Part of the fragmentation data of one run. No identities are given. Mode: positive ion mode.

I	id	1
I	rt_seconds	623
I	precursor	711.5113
Mass | relative abundance %
:-: | :-:
134.018 | 3.82
134.998 | 3.87
226.939 | 6.30
284.052 | 3.76
325.217 | 5.09
495.228 | 5.15
553.333 | 3.98
643.342 | 5.36
643.434 | 14.71
643.527 | 100.00
644.523 | 38.45
645.528 | 12.00

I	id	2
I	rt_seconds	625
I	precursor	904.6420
Mass | relative abundance %
:-: | :-:
200.956 | 1.67
216.920 | 5.72
218.918 | 2.00
225.040 | 1.75
226.948 | 11.36
227.954 | 1.48
294.931 | 2.22
362.873 | 2.26
362.927 | 2.76
430.919 | 4.67
506.312 | 1.56
792.448 | 1.56
834.450 | 1.61
834.509 | 1.46
834.671 | 3.25
835.410 | 1.44
836.307 | 1.56
836.446 | 2.94
836.655 | 100.00
837.409 | 2.12
837.557 | 9.71
837.653 | 46.17
838.518 | 1.61
838.669 | 15.47
839.618 | 2.55
858.628 | 3.89
859.638 | 2.16
860.607 | 1.83
904.640 | 1.46

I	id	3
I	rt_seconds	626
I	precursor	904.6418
Mass | relative abundance %
:-: | :-:
149.018 | 1.18
158.964 | 1.79
207.996 | 1.72
216.922 | 2.26
218.909 | 1.64
225.045 | 1.56
226.952 | 12.17
243.942 | 2.49
260.937 | 1.13
294.936 | 1.36
362.923 | 3.08
430.920 | 2.03
545.260 | 1.12
566.894 | 1.21
667.480 | 1.44
832.621 | 1.44
832.662 | 1.10
834.457 | 1.20
835.675 | 1.34
836.393 | 3.35
836.656 | 100.00
837.452 | 1.80
837.499 | 2.03
837.662 | 51.90
837.978 | 1.48
838.557 | 2.94
838.670 | 17.75
839.608 | 2.54
839.670 | 4.00
840.654 | 1.31
858.636 | 2.11
859.655 | 2.71

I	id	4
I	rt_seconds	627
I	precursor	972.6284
Mass | relative abundance %
:-: | :-:
158.957 | 1.78
216.907 | 2.87
226.955 | 9.87
362.916 | 5.29
430.906 | 5.21
498.914 | 2.05
508.157 | 2.05
726.559 | 1.91
832.656 | 2.26
836.336 | 2.90
836.472 | 3.88
836.650 | 100.00
837.332 | 1.91
837.472 | 3.03
837.525 | 3.09
837.655 | 51.71
838.421 | 1.78
838.579 | 6.70
838.654 | 12.29
839.650 | 3.54
858.637 | 2.13

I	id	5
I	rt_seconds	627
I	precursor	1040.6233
Mass | relative abundance %
:-: | :-:
104.984 | 4.06
158.960 | 9.39
226.949 | 32.01
243.935 | 5.09
352.892 | 5.04
362.909 | 6.30
430.911 | 5.15
725.566 | 5.27
835.657 | 4.75
836.474 | 7.32
836.661 | 100.00
837.465 | 6.01
837.656 | 60.16
837.742 | 6.81
838.665 | 14.43
858.612 | 12.19
858.665 | 14.37
859.633 | 11.51
1038.776 | 3.95

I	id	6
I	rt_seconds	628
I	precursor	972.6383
Mass | relative abundance %
:-: | :-:
158.964 | 1.96
226.956 | 12.52
227.953 | 3.05
270.978 | 1.71
362.890 | 1.83
362.925 | 5.78
430.913 | 6.31
472.878 | 1.81
498.901 | 1.81
552.845 | 1.91
725.537 | 1.81
834.501 | 2.14
836.343 | 1.91
836.419 | 4.02
836.658 | 100.00
837.149 | 1.76
837.444 | 2.32
837.661 | 44.75
838.655 | 18.53
839.625 | 2.67

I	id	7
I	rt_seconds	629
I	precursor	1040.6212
Mass | relative abundance %
:-: | :-:
158.964 | 9.11
178.901 | 4.21
216.922 | 6.11
226.912 | 7.21
226.952 | 22.44
228.959 | 4.00
362.920 | 13.75
430.915 | 8.84
498.905 | 8.27
506.307 | 3.95
566.902 | 3.58
634.841 | 8.27
725.515 | 4.11
785.477 | 3.90
809.500 | 4.27
836.475 | 8.58
836.655 | 100.00
837.438 | 3.69
837.529 | 5.42
837.657 | 63.92
838.664 | 16.75
839.668 | 7.21
858.629 | 21.37
859.497 | 5.58
859.582 | 9.74
859.659 | 11.32
1038.729 | 3.63
1038.801 | 7.06

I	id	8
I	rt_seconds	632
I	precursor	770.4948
Mass | relative abundance %
:-: | :-:
105.056 | 4.72
120.964 | 7.59
131.087 | 6.40
133.101 | 4.30
145.994 | 4.90
158.967 | 18.12
164.004 | 17.40
176.061 | 4.18
195.002 | 5.68
200.937 | 4.84
204.180 | 4.06
226.949 | 100.00
228.953 | 4.90
279.265 | 15.54
294.940 | 10.46
304.089 | 4.06
328.215 | 4.42
339.258 | 4.60
339.286 | 9.09
340.292 | 9.92
362.920 | 19.42
407.251 | 4.36
430.917 | 13.68
487.215 | 11.36
625.522 | 7.77
626.520 | 4.30
628.544 | 4.54
629.465 | 11.83
630.484 | 13.02
630.514 | 8.73
631.520 | 4.60
643.523 | 11.60
646.574 | 4.54
727.458 | 24.15
728.418 | 7.53
728.465 | 22.06

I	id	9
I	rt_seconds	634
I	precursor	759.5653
Mass | relative abundance %
:-: | :-:
109.106 | 6.91
117.071 | 3.56
119.086 | 5.44
120.967 | 42.60
135.120 | 4.54
147.112 | 3.97
158.957 | 7.75
164.007 | 96.44
170.098 | 3.43
184.071 | 35.64
185.137 | 3.52
200.947 | 10.92
216.925 | 13.28
218.926 | 6.02
226.949 | 28.34
294.931 | 5.12
313.272 | 21.66
314.275 | 3.88
415.218 | 9.00
433.240 | 6.51
463.221 | 12.39
464.233 | 4.10
481.233 | 3.56
599.272 | 3.52
599.503 | 47.07
600.457 | 3.88
600.504 | 4.81
621.487 | 100.00
622.396 | 4.99
622.432 | 6.15
622.492 | 23.44
639.459 | 4.01
647.447 | 6.33
719.453 | 26.56
720.400 | 4.41
720.461 | 9.22

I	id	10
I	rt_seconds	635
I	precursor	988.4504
Mass | relative abundance %
:-: | :-:
226.955 | 29.20
281.998 | 5.63
312.026 | 7.30
349.213 | 7.06
362.933 | 5.63
472.919 | 7.14
725.485 | 9.20
726.558 | 8.49
784.382 | 10.63
784.492 | 100.00
785.450 | 25.95
785.492 | 41.99
786.343 | 5.79
786.428 | 11.11
786.497 | 13.33
787.435 | 5.47
793.431 | 5.47
810.469 | 8.41
811.514 | 5.71
836.668 | 8.33
836.704 | 7.22
850.694 | 6.27
852.482 | 7.22
856.236 | 5.40

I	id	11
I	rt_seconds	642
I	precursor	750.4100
Mass | relative abundance %
:-: | :-:
119.086 | 4.33
135.004 | 4.69
158.966 | 8.84
159.074 | 4.69
171.118 | 4.45
185.083 | 4.15
200.935 | 4.09
226.918 | 9.21
226.948 | 23.60
244.956 | 4.75
267.230 | 4.27
276.931 | 4.39
279.250 | 7.32
326.253 | 4.45
361.256 | 7.62
364.255 | 8.17
381.917 | 4.94
385.271 | 24.76
386.273 | 14.88
544.239 | 7.14
607.511 | 6.89
616.565 | 12.38
617.559 | 10.24
709.247 | 4.88
709.384 | 100.00
710.227 | 6.77
710.379 | 51.76
711.313 | 14.21
711.378 | 43.65
712.318 | 8.72
712.387 | 16.04

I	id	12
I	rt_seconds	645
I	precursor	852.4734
Mass | relative abundance %
:-: | :-:
146.980 | 6.73
167.966 | 3.76
167.985 | 6.65
184.073 | 4.87
185.992 | 9.70
200.950 | 3.76
226.912 | 2.77
226.954 | 17.70
243.956 | 3.33
294.946 | 3.17
301.218 | 4.32
302.160 | 3.09
311.933 | 3.09
328.243 | 2.93
349.139 | 2.77
349.214 | 6.65
378.907 | 3.17
415.165 | 4.55
463.220 | 7.28
480.241 | 3.41
528.186 | 3.25
542.484 | 3.17
666.479 | 9.14
669.450 | 4.75
725.553 | 3.92
784.301 | 3.01
784.361 | 10.29
784.478 | 100.00
785.371 | 5.15
785.494 | 43.58
786.491 | 9.46
787.494 | 3.92
792.506 | 4.28
793.464 | 2.85
850.554 | 4.28
850.677 | 54.79

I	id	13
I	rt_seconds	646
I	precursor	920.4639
Mass | relative abundance %
:-: | :-:
146.986 | 4.04
158.963 | 6.13
167.985 | 6.24
185.988 | 7.18
190.931 | 3.88
216.923 | 4.35
226.944 | 16.78
243.942 | 5.14
270.984 | 6.35
362.933 | 6.29
378.915 | 5.77
406.957 | 3.78
430.918 | 3.88
506.275 | 5.51
527.356 | 4.35
528.241 | 10.28
666.469 | 6.98
723.475 | 4.20
725.531 | 7.18
784.314 | 4.04
784.383 | 11.27
784.489 | 100.00
785.390 | 7.55
785.486 | 33.94
786.484 | 12.95
792.486 | 4.98
850.527 | 5.82
850.672 | 55.96
851.606 | 6.29
851.688 | 35.35
852.450 | 4.25
852.491 | 4.14
852.553 | 5.29
852.684 | 14.69
853.632 | 3.78
854.719 | 4.09

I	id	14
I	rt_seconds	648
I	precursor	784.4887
Mass | relative abundance %
:-: | :-:
120.968 | 16.60
146.981 | 8.97
163.986 | 5.76
164.012 | 24.93
167.981 | 20.03
184.075 | 84.03
185.991 | 16.32
200.954 | 6.84
226.951 | 12.79
243.940 | 3.82
301.212 | 8.50
302.217 | 3.42
349.206 | 9.58
350.221 | 3.67
415.225 | 16.47
416.226 | 6.41
437.183 | 4.65
463.220 | 18.91
480.249 | 7.06
485.196 | 3.49
528.246 | 17.50
529.258 | 7.06
542.496 | 7.75
599.496 | 4.00
624.521 | 9.08
625.513 | 5.98
645.366 | 4.39
645.480 | 19.70
646.487 | 8.11
647.466 | 5.37
647.508 | 7.03
741.409 | 4.14
743.446 | 11.99
744.427 | 3.53
745.471 | 5.76
784.489 | 100.00

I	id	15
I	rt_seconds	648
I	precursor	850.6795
Mass | relative abundance %
:-: | :-:
146.982 | 5.50
147.990 | 2.10
158.972 | 2.74
167.985 | 3.81
184.073 | 4.50
185.995 | 4.18
200.941 | 1.81
207.029 | 1.69
216.932 | 2.57
226.957 | 9.75
272.999 | 1.69
302.212 | 2.61
336.929 | 2.17
349.201 | 4.15
352.887 | 1.76
362.932 | 1.66
415.218 | 1.69
416.455 | 1.91
430.909 | 3.88
507.251 | 1.69
543.500 | 1.73
666.510 | 1.69
667.389 | 1.88
669.486 | 2.10
725.514 | 2.57
725.582 | 1.71
782.517 | 2.05
783.594 | 1.93
784.378 | 4.01
784.488 | 39.99
784.585 | 1.81
785.353 | 3.52
785.502 | 15.15
786.502 | 4.62
792.503 | 2.74
850.679 | 100.00

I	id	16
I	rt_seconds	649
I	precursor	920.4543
Mass | relative abundance %
:-: | :-:
135.005 | 8.37
149.135 | 5.69
158.967 | 7.17
185.988 | 11.92
200.950 | 5.63
226.949 | 44.21
227.945 | 6.09
362.924 | 10.99
378.890 | 5.29
430.913 | 10.11
447.905 | 6.76
448.938 | 6.96
485.159 | 5.36
508.776 | 4.82
512.912 | 4.75
542.492 | 5.63
667.479 | 6.23
725.499 | 8.71
725.548 | 6.96
784.485 | 100.00
785.445 | 32.96
785.496 | 54.59
786.507 | 20.50
787.476 | 4.75
849.648 | 6.83
850.496 | 5.16
850.673 | 94.97
851.528 | 7.43
851.564 | 8.97
851.687 | 57.13
852.491 | 6.96
852.557 | 5.02
852.677 | 28.20
853.637 | 6.43
853.681 | 9.78
872.671 | 5.02

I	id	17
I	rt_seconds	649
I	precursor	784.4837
Mass | relative abundance %
:-: | :-:
120.968 | 14.67
146.979 | 9.23
158.960 | 6.53
164.009 | 19.92
167.980 | 26.15
184.074 | 76.71
185.124 | 3.86
185.987 | 10.28
226.015 | 3.94
226.951 | 22.02
301.202 | 8.70
349.190 | 5.44
349.222 | 5.78
350.213 | 5.48
378.914 | 3.90
415.222 | 6.64
430.911 | 3.98
437.212 | 4.02
463.215 | 16.52
464.240 | 4.20
480.236 | 7.35
485.209 | 6.64
487.209 | 5.14
528.244 | 8.63
529.249 | 7.09
600.509 | 3.98
623.486 | 8.03
625.525 | 6.79
645.485 | 22.44
646.489 | 6.68
647.495 | 10.77
741.451 | 4.88
743.340 | 3.83
743.459 | 7.46
744.477 | 4.88
784.483 | 100.00

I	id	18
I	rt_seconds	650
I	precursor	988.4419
Mass | relative abundance %
:-: | :-:
146.981 | 10.26
158.960 | 5.52
226.923 | 7.26
226.953 | 27.83
232.899 | 4.26
270.959 | 4.68
303.916 | 4.56
306.900 | 4.20
362.867 | 4.92
362.921 | 5.04
430.874 | 4.56
666.479 | 6.66
725.565 | 12.72
726.554 | 7.62
782.557 | 6.06
784.483 | 64.50
785.399 | 11.52
785.448 | 16.20
785.493 | 40.06
786.507 | 6.72
789.525 | 4.68
793.490 | 5.28
850.534 | 10.02
850.667 | 100.00
850.898 | 4.80
851.504 | 5.16
851.674 | 58.89
852.490 | 4.20
852.547 | 4.08
852.616 | 14.70
852.664 | 15.72
853.406 | 4.74
853.703 | 6.54
854.636 | 4.80

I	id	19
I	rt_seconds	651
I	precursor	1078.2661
Mass | relative abundance %
:-: | :-:
158.967 | 6.81
200.948 | 5.73
226.948 | 26.93
270.975 | 3.96
299.069 | 5.29
355.068 | 5.48
356.061 | 5.19
362.885 | 3.28
362.926 | 5.48
367.057 | 3.28
371.094 | 4.11
373.104 | 5.19
429.074 | 4.21
430.907 | 7.73
431.062 | 4.06
498.872 | 5.92
540.880 | 3.57
540.974 | 3.38
542.506 | 4.16
661.881 | 3.52
666.482 | 4.41
685.436 | 3.38
725.565 | 10.08
744.806 | 3.28
808.478 | 13.27
809.455 | 6.76
810.425 | 4.41
810.484 | 4.80
810.533 | 5.09
810.628 | 5.19
811.483 | 4.41
811.585 | 3.72
876.436 | 3.57
878.451 | 3.67
1078.267 | 100.00

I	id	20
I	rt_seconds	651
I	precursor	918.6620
Mass | relative abundance %
:-: | :-:
146.983 | 3.19
158.968 | 3.50
158.999 | 2.05
174.949 | 2.31
226.946 | 7.57
362.917 | 3.02
404.891 | 2.11
420.848 | 2.31
500.960 | 2.02
686.604 | 1.97
692.822 | 2.08
725.568 | 2.88
780.564 | 1.99
782.576 | 2.90
784.306 | 2.28
784.395 | 7.60
784.480 | 40.99
785.485 | 14.23
786.492 | 3.56
792.382 | 2.45
793.489 | 2.08
850.445 | 3.67
850.674 | 100.00
851.453 | 4.13
851.678 | 46.24
852.467 | 2.79
852.536 | 4.64
852.602 | 4.78
852.678 | 15.06
853.683 | 2.85
873.647 | 4.24
918.664 | 2.36

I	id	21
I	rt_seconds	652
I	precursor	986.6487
Mass | relative abundance %
:-: | :-:
185.987 | 4.90
226.957 | 20.98
270.978 | 3.56
311.099 | 3.81
430.893 | 5.54
430.928 | 4.85
446.901 | 3.31
666.456 | 4.75
666.494 | 3.91
667.383 | 4.55
784.330 | 6.48
784.399 | 8.66
784.471 | 53.52
785.416 | 8.41
785.486 | 22.07
786.488 | 9.00
792.396 | 3.51
850.523 | 5.34
850.591 | 29.35
850.669 | 100.00
851.509 | 9.25
851.572 | 16.03
851.677 | 66.11
852.680 | 13.40
853.684 | 9.30
918.419 | 3.91
984.675 | 5.54

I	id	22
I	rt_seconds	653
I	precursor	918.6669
Mass | relative abundance %
:-: | :-:
146.983 | 5.43
158.965 | 3.48
185.978 | 1.66
200.955 | 3.26
226.951 | 10.69
243.932 | 1.81
269.955 | 1.66
349.198 | 1.71
463.213 | 2.82
721.468 | 1.74
725.532 | 2.91
726.525 | 1.84
784.216 | 2.06
784.352 | 2.99
784.484 | 23.69
785.223 | 1.71
785.462 | 14.56
786.498 | 5.04
792.454 | 3.13
850.354 | 2.64
850.481 | 6.83
850.668 | 100.00
851.317 | 1.66
851.450 | 3.11
851.676 | 58.69
852.685 | 17.53
853.627 | 1.64
853.668 | 3.23
856.555 | 1.66
872.667 | 2.20
873.633 | 2.67

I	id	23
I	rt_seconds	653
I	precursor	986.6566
Mass | relative abundance %
:-: | :-:
146.983 | 6.30
158.962 | 2.61
226.951 | 15.80
268.996 | 3.22
270.991 | 2.72
294.912 | 2.43
306.942 | 2.61
325.203 | 2.79
429.253 | 2.50
430.897 | 2.57
582.868 | 2.75
725.500 | 3.88
784.346 | 3.51
784.490 | 34.74
785.397 | 3.30
785.486 | 13.04
850.670 | 100.00
851.512 | 7.50
851.632 | 27.10
851.681 | 50.10
852.453 | 5.07
852.507 | 6.12
852.613 | 6.41
852.669 | 17.42
853.667 | 3.80
854.683 | 3.15
872.671 | 2.90
984.664 | 3.37

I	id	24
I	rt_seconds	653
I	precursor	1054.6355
Mass | relative abundance %
:-: | :-:
226.901 | 5.02
226.945 | 12.71
336.923 | 4.72
362.919 | 4.84
379.924 | 6.41
506.297 | 4.78
566.881 | 6.54
666.476 | 6.41
725.359 | 6.60
725.496 | 4.60
725.560 | 7.45
726.562 | 4.24
782.516 | 6.48
784.472 | 42.38
785.377 | 4.78
785.499 | 14.53
848.669 | 4.78
850.469 | 4.66
850.542 | 9.92
850.679 | 100.00
851.291 | 5.39
851.610 | 23.24
851.678 | 67.63
852.446 | 6.60
852.684 | 16.04
853.695 | 6.84
872.657 | 20.15
873.669 | 9.26
874.629 | 4.66
874.672 | 6.54

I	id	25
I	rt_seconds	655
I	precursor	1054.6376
Mass | relative abundance %
:-: | :-:
104.995 | 4.21
146.985 | 5.14
218.931 | 4.09
226.907 | 4.32
226.949 | 30.40
430.921 | 9.94
479.869 | 4.21
625.486 | 3.92
666.487 | 6.02
669.495 | 5.26
725.550 | 5.49
783.517 | 3.92
784.288 | 4.27
784.337 | 4.09
784.430 | 17.24
784.492 | 36.52
785.488 | 20.17
785.521 | 15.43
793.491 | 5.26
850.315 | 4.09
850.678 | 100.00
851.565 | 11.69
851.683 | 45.87
852.498 | 4.03
852.655 | 10.82
853.455 | 5.49
872.654 | 12.39
873.645 | 7.89
873.721 | 5.32
874.669 | 5.03
920.465 | 5.73

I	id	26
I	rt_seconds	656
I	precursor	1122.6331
Mass | relative abundance %
:-: | :-:
116.959 | 5.98
158.964 | 7.55
226.951 | 29.39
270.933 | 5.43
430.821 | 5.50
430.914 | 5.82
725.539 | 9.28
726.578 | 5.43
783.558 | 6.37
784.490 | 36.94
785.463 | 7.31
785.505 | 11.16
786.473 | 7.86
850.555 | 14.23
850.675 | 100.00
851.662 | 44.65
852.477 | 9.91
852.618 | 7.31
852.706 | 7.70
853.699 | 9.28
872.624 | 14.15
872.699 | 11.16
873.670 | 10.22
920.477 | 6.60

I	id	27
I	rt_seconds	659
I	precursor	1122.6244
Mass | relative abundance %
:-: | :-:
226.950 | 16.41
336.927 | 9.86
362.936 | 14.04
430.900 | 10.10
572.879 | 5.68
616.013 | 5.83
702.877 | 6.23
725.480 | 9.31
725.542 | 8.83
782.584 | 5.36
784.488 | 33.84
785.422 | 10.02
785.497 | 24.77
838.539 | 5.28
850.620 | 24.45
850.679 | 100.00
851.688 | 55.52
852.481 | 13.56
852.670 | 22.47
853.482 | 9.70
853.693 | 7.10
872.664 | 20.03
874.660 | 7.73
916.390 | 5.83
962.606 | 5.83

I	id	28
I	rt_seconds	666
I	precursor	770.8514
Mass | relative abundance %
:-: | :-:
120.968 | 5.93
135.118 | 3.10
138.974 | 4.09
148.084 | 2.11
158.960 | 14.43
164.011 | 8.60
184.073 | 2.64
219.214 | 2.24
222.982 | 2.14
226.899 | 5.53
226.952 | 100.00
227.948 | 9.14
228.960 | 3.42
279.271 | 5.45
292.305 | 2.64
294.912 | 2.19
294.941 | 2.88
295.931 | 2.40
362.858 | 3.50
362.920 | 14.26
363.906 | 2.75
364.938 | 2.24
385.280 | 2.67
399.225 | 2.35
430.888 | 3.47
430.919 | 4.62
487.223 | 3.98
550.336 | 2.11
626.509 | 3.18
627.470 | 2.32
629.470 | 7.37
647.507 | 2.78
727.424 | 5.53
727.479 | 5.10
728.430 | 2.00
728.472 | 5.66

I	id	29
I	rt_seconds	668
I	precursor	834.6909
Mass | relative abundance %
:-: | :-:
135.001 | 5.03
146.982 | 5.13
158.959 | 9.90
174.946 | 4.72
184.047 | 4.72
184.069 | 13.00
226.953 | 100.00
270.978 | 11.47
294.925 | 4.01
354.872 | 3.45
362.923 | 29.59
397.239 | 3.86
430.913 | 11.52
460.980 | 3.55
493.224 | 3.45
525.937 | 3.55
631.560 | 4.82
764.501 | 3.81
767.696 | 3.50

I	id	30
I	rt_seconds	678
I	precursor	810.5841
Mass | relative abundance %
:-: | :-:
134.999 | 6.50
146.981 | 100.00
164.014 | 6.15
164.987 | 6.85
167.978 | 8.98
176.068 | 6.29
184.072 | 43.75
185.997 | 6.01
200.946 | 23.61
226.953 | 27.27
264.255 | 17.66
270.974 | 16.54
319.263 | 5.30
336.921 | 14.62
362.898 | 5.44
404.905 | 7.56
430.911 | 6.50
463.203 | 6.93
467.257 | 5.44
522.521 | 5.30
526.316 | 6.57
528.234 | 6.57
605.554 | 23.89
606.525 | 9.40
607.532 | 6.99
625.534 | 7.78
626.524 | 6.36
627.529 | 36.25
628.526 | 12.79
672.481 | 8.83
725.513 | 7.49
751.519 | 18.44
752.483 | 9.61
808.402 | 6.43
808.484 | 29.05
808.582 | 8.34

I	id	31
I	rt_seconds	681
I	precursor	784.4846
Mass | relative abundance %
:-: | :-:
95.085 | 5.24
107.965 | 5.47
109.090 | 5.41
120.965 | 16.53
146.977 | 13.10
158.965 | 8.79
164.008 | 20.84
167.979 | 14.95
184.072 | 100.00
185.992 | 11.58
226.955 | 34.81
244.015 | 5.36
301.194 | 5.76
339.280 | 5.82
349.199 | 7.04
362.868 | 5.36
362.929 | 11.64
415.209 | 9.08
430.909 | 7.04
463.200 | 8.50
463.235 | 8.61
480.246 | 11.29
485.204 | 6.81
487.228 | 5.88
506.273 | 6.52
528.230 | 12.98
530.263 | 5.94
623.465 | 7.04
624.494 | 5.76
645.470 | 16.59
646.483 | 6.34
647.490 | 10.88
742.439 | 7.34
743.460 | 8.91
744.466 | 5.24
784.483 | 88.28

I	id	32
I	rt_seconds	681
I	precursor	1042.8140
Mass | relative abundance %
:-: | :-:
158.960 | 5.88
200.961 | 7.04
226.951 | 100.00
227.963 | 9.21
270.970 | 6.96
294.934 | 12.54
362.839 | 9.21
362.866 | 8.67
362.921 | 66.94
430.797 | 8.05
430.914 | 85.94
431.910 | 5.96
438.970 | 5.18
498.892 | 16.10
566.870 | 11.69
597.473 | 5.34
634.865 | 18.81
702.866 | 6.89
725.565 | 11.77
769.472 | 5.80
784.481 | 5.50
794.439 | 6.19
810.578 | 5.57
836.588 | 5.96
848.838 | 5.50

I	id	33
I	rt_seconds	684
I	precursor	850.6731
Mass | relative abundance %
:-: | :-:
146.963 | 8.01
146.982 | 14.18
167.984 | 5.62
176.074 | 5.06
200.951 | 10.82
226.951 | 26.76
362.923 | 6.39
444.340 | 4.85
446.853 | 5.83
447.834 | 5.41
463.192 | 5.97
463.233 | 6.32
480.212 | 5.41
509.252 | 5.27
516.010 | 4.99
528.262 | 5.06
529.246 | 5.06
542.497 | 5.27
666.479 | 6.60
669.467 | 6.32
669.509 | 8.36
670.487 | 6.46
725.560 | 6.25
780.555 | 5.27
782.552 | 7.03
784.489 | 100.00
785.496 | 36.30
786.513 | 5.90
848.669 | 4.99
850.674 | 96.04

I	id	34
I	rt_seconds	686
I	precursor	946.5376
Mass | relative abundance %
:-: | :-:
146.963 | 3.59
146.982 | 16.38
158.963 | 30.81
200.945 | 9.41
226.949 | 100.00
227.955 | 6.60
228.951 | 3.91
270.978 | 12.26
294.938 | 11.41
336.925 | 8.51
338.977 | 3.54
362.918 | 6.98
404.913 | 3.75
410.193 | 4.44
415.229 | 3.81
430.927 | 6.92
472.898 | 4.54
513.916 | 3.54
605.544 | 6.18
627.582 | 4.02
670.608 | 8.09
671.621 | 7.08
674.590 | 7.61
751.531 | 12.00
784.499 | 4.81
808.492 | 10.73
809.484 | 9.20
810.368 | 3.70
810.507 | 21.51
811.511 | 5.71
811.591 | 3.75
812.457 | 6.66
829.534 | 3.59

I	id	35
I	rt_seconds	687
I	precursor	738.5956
Mass | relative abundance %
:-: | :-:
117.069 | 3.47
147.122 | 2.57
158.956 | 5.30
226.954 | 17.58
227.176 | 2.87
239.230 | 4.60
257.254 | 2.64
265.969 | 2.74
313.233 | 3.77
313.278 | 16.15
314.292 | 3.84
330.275 | 3.20
362.905 | 3.63
367.271 | 2.60
599.017 | 2.77
599.415 | 3.30
599.455 | 10.11
599.508 | 16.54
600.511 | 6.87
670.411 | 2.87
670.487 | 5.54
670.611 | 100.00
671.473 | 3.37
671.614 | 56.20
672.561 | 3.90
672.619 | 11.00
673.608 | 2.44
674.550 | 4.17
674.599 | 10.84
736.565 | 3.40

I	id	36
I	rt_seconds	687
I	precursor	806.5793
Mass | relative abundance %
:-: | :-:
134.989 | 3.40
146.881 | 4.70
146.980 | 13.04
158.962 | 8.44
162.046 | 3.79
167.974 | 5.08
184.071 | 30.20
185.075 | 3.84
190.980 | 3.64
204.055 | 3.84
226.951 | 38.65
265.255 | 3.55
301.189 | 4.89
362.925 | 6.52
373.203 | 3.50
506.216 | 4.84
553.249 | 3.50
601.317 | 3.79
605.539 | 10.98
623.404 | 3.69
625.482 | 3.45
625.536 | 4.36
627.540 | 12.51
670.393 | 4.60
670.422 | 6.67
670.607 | 100.00
671.519 | 12.03
671.610 | 46.36
672.623 | 19.51
674.512 | 3.98
674.571 | 12.18
674.619 | 11.27
747.506 | 3.50
749.521 | 3.31
751.506 | 5.32
756.507 | 3.40

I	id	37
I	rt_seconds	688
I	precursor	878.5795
Mass | relative abundance %
:-: | :-:
135.004 | 8.13
146.981 | 28.93
158.965 | 60.84
200.958 | 7.43
213.142 | 5.11
226.909 | 19.34
226.952 | 100.00
253.095 | 4.97
265.974 | 6.03
270.974 | 7.57
325.209 | 5.68
336.927 | 15.62
362.925 | 5.75
404.918 | 5.33
472.893 | 5.18
474.934 | 5.54
487.221 | 7.29
540.874 | 5.26
627.498 | 5.04
627.532 | 11.35
670.600 | 6.24
671.544 | 7.71
671.605 | 6.38
674.620 | 7.78
676.610 | 5.33
751.526 | 17.52
752.512 | 7.50
808.496 | 24.39
809.442 | 6.80
810.073 | 5.82
810.450 | 20.32
810.504 | 30.91
810.594 | 27.76
811.493 | 12.12
811.583 | 11.77
812.573 | 6.10

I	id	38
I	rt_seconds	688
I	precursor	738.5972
Mass | relative abundance %
:-: | :-:
115.115 | 2.25
119.087 | 2.44
133.104 | 2.28
163.032 | 2.14
179.175 | 1.93
184.062 | 1.82
189.166 | 2.17
199.145 | 1.95
203.186 | 4.58
226.949 | 12.52
227.175 | 2.01
239.248 | 2.33
311.923 | 1.95
313.277 | 9.64
325.193 | 1.79
330.248 | 2.73
331.262 | 1.93
362.922 | 2.49
368.263 | 1.85
408.296 | 1.79
430.907 | 1.79
542.491 | 2.06
599.506 | 10.98
600.513 | 6.16
652.630 | 1.98
670.155 | 1.87
670.366 | 2.22
670.502 | 6.96
670.611 | 100.00
671.610 | 46.88
672.624 | 15.93
673.623 | 4.20
674.594 | 13.53

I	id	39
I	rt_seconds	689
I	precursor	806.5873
Mass | relative abundance %
:-: | :-:
135.115 | 5.03
146.984 | 13.65
158.951 | 5.99
158.966 | 5.36
167.973 | 4.95
184.071 | 21.59
185.079 | 2.91
185.998 | 3.29
226.951 | 18.76
227.962 | 4.03
280.086 | 2.83
311.292 | 4.03
362.923 | 4.28
430.899 | 3.91
480.253 | 3.16
487.231 | 2.83
490.255 | 3.16
526.255 | 4.03
605.546 | 7.74
622.467 | 3.16
625.469 | 3.58
625.518 | 5.08
626.526 | 3.20
627.522 | 10.19
628.541 | 4.20
670.413 | 5.49
670.495 | 12.44
670.605 | 100.00
671.507 | 4.49
671.620 | 38.89
672.028 | 3.16
672.561 | 5.70
672.617 | 20.89
673.619 | 4.37
674.608 | 17.55
751.581 | 3.91

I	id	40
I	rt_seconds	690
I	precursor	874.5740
Mass | relative abundance %
:-: | :-:
137.100 | 3.43
146.983 | 12.02
147.987 | 4.70
158.890 | 4.44
158.922 | 5.15
158.965 | 82.32
160.040 | 3.38
200.957 | 4.54
222.144 | 3.43
226.951 | 100.00
227.945 | 7.02
265.960 | 3.74
270.990 | 4.65
362.913 | 4.04
395.206 | 3.49
415.266 | 3.43
430.904 | 6.41
605.574 | 4.85
627.523 | 3.84
667.487 | 3.79
670.500 | 5.66
670.533 | 4.50
670.617 | 23.28
671.375 | 4.04
671.544 | 4.14
671.602 | 11.77
672.613 | 6.92
725.569 | 3.94
749.520 | 3.49
751.542 | 3.99
808.488 | 11.72
809.496 | 8.44
810.509 | 6.72
810.618 | 6.01
811.514 | 3.49

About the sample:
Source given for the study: animalia
Instrument: maXis
Preparation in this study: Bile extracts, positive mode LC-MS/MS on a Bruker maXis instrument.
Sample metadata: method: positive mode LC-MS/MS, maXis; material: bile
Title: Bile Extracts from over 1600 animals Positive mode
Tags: Bile Acids, Animals, Bile Salts
Accession: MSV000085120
